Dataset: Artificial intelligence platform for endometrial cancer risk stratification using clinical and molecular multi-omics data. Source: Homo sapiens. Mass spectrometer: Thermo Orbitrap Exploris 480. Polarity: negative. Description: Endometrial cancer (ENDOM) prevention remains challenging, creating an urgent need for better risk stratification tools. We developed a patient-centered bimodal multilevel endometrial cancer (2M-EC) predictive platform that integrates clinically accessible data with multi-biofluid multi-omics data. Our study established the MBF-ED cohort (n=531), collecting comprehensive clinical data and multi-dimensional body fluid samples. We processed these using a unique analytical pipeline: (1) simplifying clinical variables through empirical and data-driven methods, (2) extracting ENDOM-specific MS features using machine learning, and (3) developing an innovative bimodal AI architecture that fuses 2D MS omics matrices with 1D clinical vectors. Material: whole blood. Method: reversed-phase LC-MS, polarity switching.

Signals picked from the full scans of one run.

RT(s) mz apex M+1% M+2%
208 116.051 8.7e6 9 -
208 355.127 9.9e6 19 4
212 89.024 8.8e6 - -
218 89.024 8.1e6 - -
222 129.056 1.6e8 7 1
222 281.101 1.3e7 14 2
222 211.059 8.2e6 9 -
222 188.986 2.8e7 6 4
226 295.957 1.2e7 7 41
227 89.024 7.8e6 - -
228 183.030 2.5e7 8 1
229 389.049 1.4e7 19 3
230 268.007 8.4e6 10 2
235 178.051 1.1e7 8 -
236 141.017 1.6e7 - -
239 89.024 7.3e6 - -
242 263.104 2.3e7 15 1
243 172.991 2.0e8 7 5
245 89.024 7.5e6 - -
249 129.056 2.2e7 7 -
249 141.017 1.7e7 - -
253 158.082 1.2e7 7 -
253 89.024 6.7e6 - -
255 89.024 7.0e6 - -
261 131.071 7.2e6 8 -
263 192.067 3.1e7 11 1
266 212.002 7.3e7 8 5
267 99.009 1.2e7 8 -
267 92.928 1.1e7 - -
268 183.030 1.3e8 9 1
268 389.049 7.5e7 18 4
268 99.009 1.8e7 5 -
268 139.040 1.7e7 7 -
268 89.024 8.9e6 - -
268 573.073 7.3e6 33 17
268 265.033 6.9e6 13 -
269 268.007 2.3e7 9 2
269 291.083 6.8e6 10 3
276 89.024 1.9e7 - -
276 92.928 1.5e7 - -
276 94.925 1.1e7 - -
276 291.083 7.2e6 - -
278 144.012 9.5e6 5 4
283 231.077 2.1e7 12 -
284 291.083 1.2e7 10 2
284 135.045 8.0e6 8 -
293 204.067 3.0e7 12 1
294 218.082 6.2e7 13 1
294 300.085 8.1e6 14 -
294 89.024 2.6e7 3 -
294 291.083 2.2e7 12 -
294 285.989 9.2e6 11 -
294 340.000 7.1e6 - -
295 141.017 2.0e7 - -
303 89.024 8.0e6 - -
306 255.087 1.6e8 13 2
306 211.097 4.1e7 12 1
306 277.069 2.4e7 13 2
306 89.024 9.6e6 - -
312 187.007 2.5e8 7 4
313 167.035 2.9e7 9 1
313 357.059 2.2e7 17 -
313 252.012 2.1e7 9 2
313 525.089 8.0e6 38 17
314 89.024 9.8e6 - -
314 321.136 8.7e6 19 -
315 225.040 9.7e6 11 -
316 310.018 8.7e6 11 3
320 174.056 1.7e7 12 -
323 541.265 3.0e7 31 -
325 121.029 7.3e7 8 -
326 203.033 7.2e6 10 -
327 187.098 3.3e7 10 1
330 89.024 6.6e6 - -
332 171.103 8.8e6 10 -
335 539.250 3.7e7 31 5
337 385.169 3.7e7 21 4
337 525.270 1.1e7 32 8
338 329.176 7.3e6 24 3
341 199.007 5.0e7 9 4
343 331.191 2.1e7 22 3
343 421.223 8.9e6 26 4
344 481.244 1.0e7 30 4
346 329.190 8.7e6 17 -
346 188.072 4.8e7 12 1
352 159.103 1.0e7 9 -
354 201.113 2.1e7 11 -
354 149.061 1.2e7 10 -
356 201.023 4.1e8 9 4
356 213.113 9.9e6 15 -
356 286.000 8.6e6 9 6
356 527.213 8.5e6 27 5
358 383.153 9.3e7 21 3
358 188.951 5.9e7 7 70
358 144.962 3.1e7 7 71
358 273.929 1.1e7 9 65
358 270.955 9.9e6 10 63
358 192.946 7.2e6 9 -
361 313.119 1.2e7 19 -
361 228.160 7.7e6 15 -
364 353.033 3.8e7 16 4
364 171.103 1.0e7 9 -
364 157.087 8.6e6 8 -
366 115.076 2.4e7 7 -
366 387.185 1.2e7 24 4
366 253.108 1.6e7 15 -
368 541.265 8.4e6 31 6
370 313.119 1.2e7 20 -
372 263.129 1.8e7 15 -
373 213.023 3.7e7 9 4
373 266.018 3.2e7 23 -
373 159.103 7.2e6 10 -
375 583.256 1.0e7 40 9
376 259.010 1.1e7 22 -
376 146.966 7.1e6 - -
379 183.103 6.9e6 10 -
381 100.934 7.2e6 - -
381 242.176 1.4e8 14 1
381 264.158 1.0e7 14 -
381 775.679 8.2e6 15 -
384 385.169 7.0e6 22 4
385 296.187 7.6e6 18 -
387 437.055 1.6e7 20 3
388 369.174 6.7e7 20 3
389 413.200 8.5e7 23 4
389 236.096 7.6e6 10 4
389 246.075 1.6e7 23 -
395 263.628 8.4e6 29 -
395 251.129 8.4e6 17 -
396 448.307 3.2e7 31 5
396 100.934 9.3e6 - -
396 343.077 8.5e6 19 -
397 239.092 6.2e8 13 1
397 195.103 1.7e8 12 -
397 261.074 5.5e7 12 2
397 501.174 1.6e7 29 6
397 465.249 1.5e7 27 4
397 217.085 1.3e7 9 -
397 523.156 1.3e7 29 5
397 545.138 1.1e7 28 -
397 324.070 1.0e7 12 -
397 151.113 7.1e6 11 -
397 435.134 1.2e7 26 30
398 141.092 9.8e6 10 -
398 229.144 8.2e6 13 -
399 241.144 6.9e6 16 -
399 511.291 1.7e7 29 6
400 129.092 7.7e6 - -
401 613.359 9.3e6 33 9
403 449.161 2.4e7 24 4
403 146.966 8.4e6 - -
403 367.158 1.1e9 21 4
403 301.119 2.4e7 17 -
403 452.136 1.9e7 23 3
403 757.305 1.2e7 45 18
403 397.169 7.0e6 19 -
405 115.921 6.6e6 - -
406 464.301 7.3e7 28 5
406 165.092 9.5e6 - -
407 374.245 5.7e7 22 3
407 115.921 8.3e6 - -
407 224.062 9.2e7 23 -
407 185.118 3.8e7 12 -
407 146.966 8.2e6 - -
408 223.028 6.9e7 - -
408 239.060 2.7e7 - -
408 311.666 1.1e7 39 -
408 225.059 7.1e6 28 -
408 225.025 6.9e6 - -
409 427.216 1.2e7 25 4
409 499.291 7.8e6 29 6
410 230.062 7.8e7 22 -
410 337.142 8.1e6 18 -
410 371.190 6.6e6 22 -
413 369.174 7.7e7 21 4
413 187.134 1.7e7 11 -
413 238.077 5.2e7 23 -
413 496.304 7.8e6 25 5
414 570.341 1.0e7 29 6
415 183.139 9.5e6 11 -
415 146.966 1.1e7 - -
416 514.284 2.7e7 31 5
417 627.374 9.3e6 34 9
418 165.092 4.9e7 10 -
419 495.296 1.5e7 - -
420 391.285 3.1e7 25 4
420 239.085 1.5e7 24 -
420 143.108 7.8e6 10 -
421 397.205 1.7e8 24 4
421 255.160 1.5e7 14 -
423 443.156 7.3e6 20 5
424 369.174 3.4e8 22 4
424 451.177 1.2e7 24 4
424 454.152 1.0e7 17 -
425 407.244 1.3e7 24 -
425 224.062 4.7e7 21 -
425 581.240 9.1e6 37 6
427 167.108 1.5e7 11 -
428 143.108 4.2e7 9 -
429 293.176 3.3e7 19 2
429 254.623 4.5e7 29 -
429 399.221 2.4e7 25 4
429 187.134 1.7e7 11 -
429 257.176 1.4e7 17 -
429 236.105 7.0e6 13 -
431 407.280 1.2e7 27 4
431 321.147 6.8e6 12 -
432 311.223 1.5e7 21 -
433 263.628 2.3e7 26 -
436 257.176 1.3e7 16 -
436 448.306 3.5e8 29 5
436 530.310 2.2e7 27 6
436 213.150 9.9e6 15 -
436 533.284 8.5e6 27 -
438 395.190 3.8e7 23 2
440 267.124 2.0e8 15 2
440 223.134 4.7e7 14 1
440 289.106 1.9e7 15 2
440 391.285 1.3e7 29 4
440 279.614 8.9e6 31 -
441 193.123 2.3e7 12 -
444 481.281 1.4e7 29 5
444 399.221 1.9e7 24 2
445 431.316 7.1e6 29 5
448 498.289 8.2e7 29 4
448 448.307 5.5e7 29 5
448 369.174 4.1e7 22 3
449 313.238 6.8e6 19 -
450 398.936 1.6e7 7 5
450 213.150 7.1e6 14 -
450 249.186 6.9e6 15 -
451 321.147 8.0e6 14 -
452 157.123 4.4e7 10 -
452 283.191 9.2e6 19 -
452 169.123 1.2e8 11 -
452 251.126 7.6e6 13 -
452 307.191 7.3e6 19 -
454 313.238 7.7e6 17 -
456 277.181 2.5e8 19 2
456 299.163 1.1e7 20 -
456 323.163 7.7e6 13 3
456 350.210 7.2e6 17 -
458 239.165 1.3e7 16 -
458 215.165 1.1e7 14 -
459 498.289 2.1e7 30 4
460 233.155 2.9e7 16 -
460 115.921 8.2e6 - -
460 368.976 1.0e8 8 -
460 412.966 1.8e7 8 -
460 146.966 1.4e7 - -
460 329.233 8.5e6 20 -
460 425.200 6.7e6 27 5
461 255.631 2.7e7 29 -
461 327.218 9.8e6 20 -
464 195.139 1.4e7 13 -
465 115.921 8.3e6 - -
466 391.285 4.3e7 27 4
466 309.207 3.2e7 19 2
466 376.226 3.0e7 20 3
466 100.934 1.6e7 - -
466 447.275 9.2e6 28 4
466 403.285 8.2e6 33 -
468 146.966 1.2e7 - -
468 443.280 1.1e7 29 5
469 327.218 1.8e7 20 -
469 463.306 8.5e6 26 5
470 183.139 1.1e8 12 1
470 285.207 2.2e7 17 2
470 223.134 1.5e7 14 -
471 100.934 1.7e7 - -
471 600.330 1.7e7 34 7
471 526.293 1.3e7 31 5
471 146.966 1.3e7 - -
472 391.285 2.3e7 28 -
472 115.921 8.8e6 - -
472 295.228 9.1e6 17 -
473 171.139 1.5e8 11 -
473 195.139 1.7e7 13 -
473 576.330 1.7e7 31 7
473 502.294 1.6e7 26 5
474 280.622 9.1e6 28 -
475 146.966 1.3e7 - -
475 315.254 1.1e7 19 -
476 429.301 3.7e7 28 -
476 498.263 8.1e6 29 -
478 526.315 4.7e7 29 5
478 452.278 4.5e7 22 4
478 271.228 2.3e7 15 2
478 279.233 1.5e7 20 -
478 474.262 7.9e6 23 4
479 418.973 1.3e7 9 -
480 221.155 1.7e7 15 -
480 455.317 6.5e6 35 -
480 241.181 1.4e7 15 -
481 237.150 2.2e7 16 -
482 431.317 2.0e7 29 -
482 116.928 6.6e6 - -
482 311.223 1.7e8 20 2
482 295.228 2.0e7 21 2
482 333.205 1.7e7 20 2
482 293.212 1.2e7 22 -
484 552.331 5.0e7 28 6
484 478.294 5.0e7 26 4
485 626.346 8.9e7 35 9
485 552.309 6.4e7 35 6
485 629.321 6.6e6 33 8
485 498.930 9.9e7 9 4
485 250.145 2.4e7 15 -
486 267.196 8.2e6 18 -
487 165.041 7.6e6 - -
488 578.346 1.4e8 31 7
488 504.309 1.0e8 28 5
488 279.233 2.7e7 22 -
488 581.321 1.1e7 29 -
488 564.330 9.2e6 34 -
488 570.341 7.3e6 26 -
488 197.155 5.5e7 13 1
489 524.278 1.8e8 31 6
489 1067.609 7.9e6 70 24
490 602.346 2.2e8 32 7
490 528.309 1.8e8 30 6
490 297.243 6.6e7 20 2
490 303.233 1.6e7 20 -
490 588.330 1.4e7 41 8
490 605.320 1.3e7 31 7
490 1145.677 6.9e6 68 26
492 185.155 7.9e6 15 -
493 578.346 5.1e8 32 6
493 504.309 4.3e8 28 5
493 279.233 4.4e7 20 2
493 564.330 3.1e7 28 6
493 581.321 2.8e7 27 5
493 1097.677 2.8e7 59 23
493 453.322 9.3e6 31 -
493 100.934 2.0e7 - -
494 530.895 3.4e7 9 39
494 378.241 1.4e7 22 3
495 500.278 2.5e8 27 5
495 466.294 1.3e7 25 -
495 540.330 1.3e7 27 6
495 481.353 1.2e7 32 6
495 1019.609 9.8e6 63 23
495 247.170 8.2e6 13 -
495 205.160 1.8e8 15 1
496 449.254 4.2e7 30 4
496 468.970 1.2e7 14 -
497 243.196 8.5e6 17 -
497 83.025 6.5e6 - -
497 995.609 1.4e7 55 15
497 277.166 6.9e6 14 -
498 476.278 3.9e8 26 4
499 526.293 1.1e7 29 -
500 223.170 2.0e8 16 1
500 313.238 2.7e7 19 2
500 83.025 7.2e6 - -
501 146.966 7.9e6 - -
502 281.248 1.6e7 19 -
502 604.361 7.2e7 32 7
502 530.325 6.1e7 30 5
502 607.336 7.1e6 29 -
503 319.264 8.8e6 24 -
503 628.361 7.4e6 37 -
504 363.254 8.4e6 25 -
504 554.346 3.6e8 30 6
504 255.233 6.8e7 18 1
504 1049.677 1.8e7 60 20
506 249.186 1.7e7 15 -
507 211.170 1.2e7 11 -
507 301.166 3.5e7 18 6
507 502.294 2.3e7 26 -
507 526.294 2.2e7 31 -
507 115.921 1.2e7 - -
508 299.259 2.4e7 20 -
509 489.358 3.0e7 34 8
509 580.362 2.7e7 28 6
509 506.325 1.9e7 - -
509 339.254 1.5e7 26 -
509 199.170 3.8e8 13 1
510 452.278 3.4e7 23 -
510 694.502 3.1e7 39 11
510 435.311 7.5e6 - -
511 540.330 4.0e7 32 7
511 557.320 3.9e7 26 5
511 83.025 7.0e6 - -
511 554.346 5.1e8 29 6
511 480.309 4.9e8 25 4
512 313.238 2.0e8 21 2
512 1049.677 2.8e7 55 19
512 808.570 1.2e7 46 15
512 139.113 7.2e6 - -
514 249.186 5.0e7 19 -
514 295.228 1.5e7 22 -
514 1075.693 9.7e6 53 18
515 265.148 2.2e8 12 4
515 223.028 8.8e6 - -
515 580.362 2.9e8 30 6
515 506.325 2.7e8 27 5
515 452.278 1.5e8 24 4
515 281.248 2.8e7 20 2
515 566.346 2.2e7 30 6
